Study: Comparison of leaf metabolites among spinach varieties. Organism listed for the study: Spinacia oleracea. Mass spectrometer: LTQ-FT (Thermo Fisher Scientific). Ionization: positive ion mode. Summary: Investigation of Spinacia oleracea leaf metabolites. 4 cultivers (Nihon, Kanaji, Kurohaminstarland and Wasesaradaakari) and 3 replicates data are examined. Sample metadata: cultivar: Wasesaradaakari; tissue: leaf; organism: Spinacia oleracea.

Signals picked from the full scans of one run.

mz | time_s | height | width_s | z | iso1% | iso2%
394.332 | 2805 | 5.8e3 | 16 | - | - | -
540.932 | 2805 | 3.9e3 | 11 | - | - | -
391.286 | 2807 | 3.0e4 | 42 | - | - | -
1071.905 | 2807 | 2.1e4 | 21 | - | - | -
599.410 | 2807 | 1.3e4 | 32 | - | - | -
300.713 | 2807 | 8.5e3 | 14 | - | - | -
1200.768 | 2809 | 5.3e3 | 23 | - | - | -
583.415 | 2810 | 1.6e4 | 13 | - | - | -
783.623 | 2810 | 3.8e3 | 18 | - | - | -
644.592 | 2812 | 7.7e3 | 37 | - | - | -
376.031 | 2813 | 1.6e4 | 24 | - | - | -
601.444 | 2813 | 7.9e3 | 32 | 1 | 53 | -
391.262 | 2813 | 3.7e3 | 16 | - | - | -
635.431 | 2815 | 2.7e4 | 36 | 1 | 48 | -
618.424 | 2815 | 1.7e4 | 23 | - | - | -
376.042 | 2818 | 2.1e4 | 13 | - | - | -
391.788 | 2818 | 1.4e4 | 42 | - | - | -
1392.850 | 2818 | 7.7e3 | 11 | - | - | -
1139.594 | 2818 | 4.3e3 | 8 | - | - | -
376.024 | 2818 | 4.2e3 | 10 | - | - | -
394.320 | 2820 | 7.0e3 | 26 | - | - | -
304.641 | 2821 | 7.7e3 | 83 | - | - | -
1101.727 | 2821 | 6.0e3 | 10 | - | - | -
266.233 | 2823 | 1.3e4 | 10 | - | - | -
376.030 | 2825 | 1.6e4 | 36 | - | - | -
1495.757 | 2828 | 1.1e4 | 60 | - | - | -
1214.783 | 2828 | 9.5e3 | 35 | - | - | -
837.551 | 2828 | 6.7e3 | 15 | - | - | -
718.529 | 2830 | 2.7e4 | 70 | - | - | -
235.182 | 2830 | 2.0e4 | 10 | - | - | -
410.762 | 2830 | 1.3e4 | 24 | 2 | 32 | -
1133.742 | 2830 | 9.7e3 | 20 | - | - | -
358.263 | 2830 | 7.9e3 | 37 | - | - | -
266.232 | 2831 | 1.8e4 | 17 | - | - | -
716.498 | 2831 | 1.4e4 | 83 | - | - | -
716.549 | 2831 | 8.0e3 | 94 | - | - | -
740.540 | 2831 | 4.6e3 | 26 | - | - | -
541.282 | 2833 | 1.9e4 | 20 | - | - | -
142.097 | 2833 | 8.3e3 | 19 | - | - | -
553.261 | 2833 | 7.2e3 | 17 | - | - | -
726.360 | 2835 | 2.5e4 | 161 | - | - | -
391.268 | 2835 | 5.5e3 | 17 | - | - | -
1103.704 | 2835 | 5.4e3 | 10 | - | - | -
378.040 | 2837 | 1.8e4 | 7 | - | - | -
784.563 | 2837 | 1.4e4 | 10 | - | - | -
391.788 | 2837 | 1.1e4 | 16 | - | - | -
551.351 | 2837 | 7.9e3 | 35 | - | - | -
235.165 | 2837 | 7.7e3 | 16 | - | - | -
820.527 | 2837 | 6.3e3 | 12 | - | - | -
811.382 | 2837 | 5.8e3 | 21 | - | - | -
1139.589 | 2837 | 5.1e3 | 11 | - | - | -
1390.844 | 2840 | 1.9e4 | 85 | 1 | 88 | -
279.159 | 2840 | 1.2e4 | 12 | - | - | -
1215.786 | 2842 | 8.9e3 | 11 | - | - | -
235.179 | 2844 | 2.4e4 | 16 | - | - | -
810.901 | 2844 | 7.7e3 | 16 | - | - | -
540.623 | 2844 | 6.0e3 | 17 | - | - | -
1392.847 | 2845 | 6.5e3 | 7 | - | - | -
540.599 | 2845 | 6.0e3 | 46 | 3 | 95 | -
727.363 | 2847 | 1.2e4 | 28 | - | - | -
188.019 | 2847 | 8.6e3 | 21 | - | - | -
410.761 | 2847 | 5.0e3 | 12 | - | - | -
784.591 | 2849 | 1.5e4 | 16 | 1 | 36 | -
607.265 | 2852 | 1.8e4 | 113 | - | - | -
327.271 | 2852 | 9.3e3 | 14 | - | - | -
717.502 | 2852 | 6.3e3 | 102 | - | - | -
810.434 | 2852 | 6.2e3 | 35 | - | - | -
540.955 | 2852 | 6.1e3 | 30 | - | - | -
1139.654 | 2854 | 3.9e4 | 214 | 1 | 69 | 32
379.038 | 2854 | 3.8e4 | 21 | - | - | -
266.233 | 2854 | 2.1e4 | 28 | - | - | -
698.448 | 2854 | 1.9e4 | 16 | - | - | -
658.409 | 2854 | 1.2e4 | 12 | - | - | -
1200.769 | 2854 | 1.0e4 | 28 | - | - | -
663.410 | 2854 | 8.8e3 | 12 | - | - | -
1184.170 | 2856 | 1.5e4 | 21 | - | - | -
1100.717 | 2856 | 9.9e3 | 45 | - | - | -
376.031 | 2858 | 2.0e4 | 38 | - | - | -
249.181 | 2858 | 6.7e3 | 22 | - | - | -
235.193 | 2858 | 3.6e3 | 14 | - | - | -
764.518 | 2859 | 2.9e4 | 9 | - | - | -
391.279 | 2859 | 2.4e4 | 128 | - | - | -
391.788 | 2861 | 1.9e4 | 17 | - | - | -
1125.687 | 2861 | 1.1e4 | 68 | - | - | -
391.276 | 2863 | 3.5e4 | 27 | - | - | -
782.493 | 2863 | 1.7e4 | 10 | - | - | -
784.540 | 2863 | 1.6e4 | 53 | - | - | -
765.500 | 2863 | 1.1e4 | 26 | - | - | -
772.588 | 2863 | 1.1e4 | 14 | - | - | -
539.627 | 2863 | 1.0e4 | 22 | - | - | -
391.267 | 2863 | 1.0e4 | 52 | - | - | -
380.025 | 2863 | 6.4e3 | 28 | - | - | -
382.029 | 2864 | 1.3e4 | 35 | - | - | -
1133.745 | 2864 | 9.7e3 | 50 | - | - | -
260.859 | 2864 | 6.5e3 | 29 | - | - | -
780.587 | 2864 | 3.9e3 | 12 | - | - | -
310.310 | 2866 | 4.5e4 | 27 | - | - | -
617.421 | 2866 | 4.3e4 | 66 | 1 | 42 | -
235.165 | 2866 | 1.0e4 | 22 | - | - | -
782.447 | 2866 | 5.8e3 | 16 | - | - | -
236.184 | 2868 | 3.5e4 | 17 | - | - | -
887.572 | 2868 | 2.5e4 | 72 | - | - | -
764.500 | 2868 | 2.2e4 | 19 | - | - | -
376.031 | 2868 | 2.1e4 | 19 | - | - | -
378.029 | 2868 | 1.9e4 | 72 | - | - | -
1184.671 | 2868 | 1.3e4 | 19 | - | - | -
783.493 | 2868 | 1.3e4 | 9 | - | - | -
785.594 | 2868 | 1.3e4 | 25 | - | - | -
188.019 | 2868 | 1.2e4 | 17 | - | - | -
765.523 | 2868 | 1.1e4 | 9 | - | - | -
391.793 | 2868 | 8.2e3 | 41 | - | - | -
391.796 | 2868 | 7.0e3 | 12 | - | - | -
391.781 | 2870 | 1.1e4 | 48 | - | - | -
249.206 | 2870 | 1.0e4 | 20 | - | - | -
782.632 | 2870 | 9.5e3 | 34 | - | - | -
1464.024 | 2870 | 9.4e3 | 19 | - | - | -
540.621 | 2870 | 4.8e3 | 9 | - | - | -
391.299 | 2870 | 4.4e3 | 15 | - | - | -
583.415 | 2871 | 3.4e4 | 14 | 1 | 43 | -
1124.536 | 2871 | 1.8e4 | 51 | - | - | -
304.642 | 2871 | 1.3e4 | 17 | - | - | -
311.314 | 2871 | 1.2e4 | 9 | - | - | -
394.320 | 2873 | 1.3e4 | 17 | - | - | -
391.777 | 2873 | 1.2e4 | 71 | - | - | -
260.850 | 2877 | 7.2e3 | 24 | - | - | -
783.473 | 2877 | 6.2e3 | 31 | - | - | -
729.496 | 2878 | 2.9e4 | 30 | - | - | -
1056.811 | 2878 | 2.8e4 | 12 | 1 | 52 | -
235.165 | 2878 | 1.3e4 | 35 | - | - | -
711.497 | 2880 | 1.8e4 | 42 | - | - | -
1132.743 | 2880 | 1.6e4 | 72 | - | - | -
1041.782 | 2880 | 1.2e4 | 32 | - | - | -
236.177 | 2880 | 6.6e3 | 22 | - | - | -
1102.736 | 2880 | 6.2e3 | 13 | - | - | -
382.267 | 2880 | 5.7e3 | 10 | - | - | -
1119.766 | 2880 | 4.5e3 | 15 | - | - | -
1094.858 | 2882 | 4.0e4 | 39 | - | - | -
335.258 | 2882 | 1.9e4 | 32 | - | - | -
373.754 | 2882 | 1.2e4 | 22 | - | - | -
189.018 | 2882 | 1.0e4 | 13 | - | - | -
599.411 | 2882 | 1.0e4 | 30 | - | - | -
747.446 | 2882 | 9.7e3 | 33 | - | - | -
749.529 | 2882 | 8.2e3 | 22 | - | - | -
1141.666 | 2882 | 6.7e3 | 10 | - | - | -
376.031 | 2883 | 2.1e4 | 12 | - | - | -
766.982 | 2883 | 2.0e4 | 63 | - | - | -
609.264 | 2883 | 2.0e4 | 146 | 1 | 41 | -
307.227 | 2883 | 1.7e4 | 21 | - | - | -
1139.731 | 2885 | 9.3e3 | 32 | - | - | -
1042.786 | 2885 | 8.9e3 | 16 | - | - | -
601.408 | 2886 | 2.7e4 | 30 | 1 | 43 | -
806.544 | 2886 | 1.5e4 | 32 | - | - | -
300.714 | 2886 | 1.3e4 | 16 | - | - | -
778.517 | 2886 | 1.1e4 | 30 | 1 | 60 | -
188.019 | 2886 | 1.1e4 | 30 | - | - | -
765.567 | 2886 | 9.7e3 | 10 | - | - | -
567.442 | 2888 | 4.4e4 | 30 | 1 | 34 | -
376.044 | 2888 | 3.8e4 | 7 | - | - | -
601.436 | 2888 | 3.8e4 | 21 | 1 | 45 | 101
792.565 | 2888 | 2.3e4 | 33 | - | - | -
764.503 | 2888 | 2.1e4 | 40 | 1 | 64 | -
1493.960 | 2888 | 2.0e4 | 29 | - | - | -
391.789 | 2888 | 1.7e4 | 38 | - | - | -
391.293 | 2888 | 1.5e4 | 61 | - | - | -
601.444 | 2888 | 1.4e4 | 32 | - | - | -
730.499 | 2888 | 1.4e4 | 40 | - | - | -
750.515 | 2888 | 1.2e4 | 22 | - | - | -
1355.735 | 2888 | 1.1e4 | 16 | - | - | -
292.729 | 2888 | 9.4e3 | 25 | - | - | -
292.731 | 2888 | 8.5e3 | 24 | - | - | -
376.023 | 2888 | 6.6e3 | 28 | - | - | -
817.560 | 2890 | 2.5e4 | 44 | 1 | 46 | -
292.727 | 2890 | 2.4e4 | 42 | - | - | -
831.576 | 2890 | 2.1e4 | 32 | - | - | -
909.561 | 2890 | 1.9e4 | 32 | 1 | 68 | -
865.589 | 2890 | 1.7e4 | 37 | - | - | -
767.483 | 2890 | 1.3e4 | 58 | - | - | -
391.261 | 2890 | 6.5e3 | 32 | - | - | -
778.537 | 2891 | 2.8e4 | 38 | - | - | -
748.524 | 2891 | 2.3e4 | 22 | - | - | -
1122.539 | 2891 | 1.8e4 | 53 | - | - | -
393.731 | 2891 | 1.8e4 | 41 | - | - | -
770.492 | 2891 | 1.6e4 | 55 | - | - | -
585.479 | 2891 | 1.0e4 | 35 | - | - | -
292.723 | 2891 | 9.6e3 | 15 | - | - | -
748.538 | 2891 | 9.5e3 | 47 | - | - | -
781.543 | 2891 | 8.8e3 | 25 | - | - | -
645.594 | 2891 | 8.8e3 | 27 | - | - | -
747.552 | 2891 | 6.5e3 | 13 | - | - | -
601.389 | 2891 | 6.1e3 | 11 | - | - | -
747.478 | 2893 | 3.8e4 | 37 | 1 | 50 | -
1494.009 | 2893 | 3.1e4 | 35 | 1 | 96 | 52
1286.174 | 2893 | 2.1e4 | 46 | 1 | 123 | 55
772.587 | 2893 | 1.5e4 | 31 | - | - | -
373.755 | 2893 | 1.5e4 | 25 | - | - | -
1495.756 | 2893 | 1.2e4 | 113 | - | - | -
645.585 | 2893 | 9.9e3 | 35 | - | - | -
603.462 | 2893 | 9.3e3 | 13 | - | - | -
716.499 | 2893 | 7.1e3 | 36 | - | - | -
756.527 | 2893 | 6.6e3 | 18 | - | - | -
